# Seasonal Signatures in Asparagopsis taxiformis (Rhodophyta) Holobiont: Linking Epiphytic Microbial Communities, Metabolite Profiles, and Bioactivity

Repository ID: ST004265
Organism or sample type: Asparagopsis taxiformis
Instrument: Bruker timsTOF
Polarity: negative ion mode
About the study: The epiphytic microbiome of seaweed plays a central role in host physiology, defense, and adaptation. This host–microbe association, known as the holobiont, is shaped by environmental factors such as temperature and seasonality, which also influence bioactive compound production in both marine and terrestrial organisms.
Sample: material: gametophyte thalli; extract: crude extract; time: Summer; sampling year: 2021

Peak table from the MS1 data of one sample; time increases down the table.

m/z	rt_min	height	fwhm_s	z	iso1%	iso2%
641.5716	14.42	6.6e3	34	1	49	-
343.2672	14.42	2.4e3	45	-	-	-
216.8324	14.42	1.6e3	21	-	-	-
345.2819	14.42	1.2e3	22	-	-	-
510.3631	14.43	7.6e3	33	-	-	-
533.3506	14.43	4.4e3	32	1	46	-
587.3380	14.43	3.2e3	34	-	-	-
453.2698	14.43	3.0e3	30	-	-	-
225.1852	14.43	2.3e3	5	-	-	-
686.3062	14.43	2.0e3	21	-	-	-
405.2854	14.43	1.3e3	19	-	-	-
390.3112	14.45	5.8e3	33	-	-	-
718.3126	14.45	2.5e3	34	-	-	-
116.9721	14.45	1.6e3	25	-	-	-
312.2902	14.45	1.4e3	25	-	-	-
112.9854	14.47	7.4e3	39	-	-	-
512.3602	14.47	3.4e3	30	1	38	-
449.2934	14.47	2.9e3	29	-	-	-
379.2607	14.47	1.5e3	7	-	-	-
701.5921	14.49	8.9e3	32	1	56	22
687.5763	14.49	6.5e3	25	1	51	25
375.2927	14.49	4.3e3	29	1	28	-
351.3264	14.49	4.0e3	19	-	-	-
213.1857	14.49	2.8e3	8	-	-	-
588.3403	14.49	1.7e3	24	-	-	-
331.2858	14.49	1.6e3	28	-	-	-
371.3153	14.49	1.6e3	8	-	-	-
521.2187	14.49	1.3e3	13	-	-	-
255.2325	14.50	4.3e3	40	-	-	-
297.2431	14.50	1.5e3	8	-	-	-
700.3225	14.52	2.8e3	32	-	-	-
690.2819	14.52	2.1e3	39	-	-	-
589.3362	14.52	1.9e3	25	-	-	-
521.3910	14.52	1.6e3	20	-	-	-
593.3721	14.52	1.5e3	17	-	-	-
330.2903	14.54	5.5e3	42	-	-	-
680.5485	14.54	3.2e3	33	-	-	-
391.3093	14.54	1.8e3	26	-	-	-
441.2618	14.54	1.4e3	17	-	-	-
511.3583	14.55	8.8e3	35	-	-	-
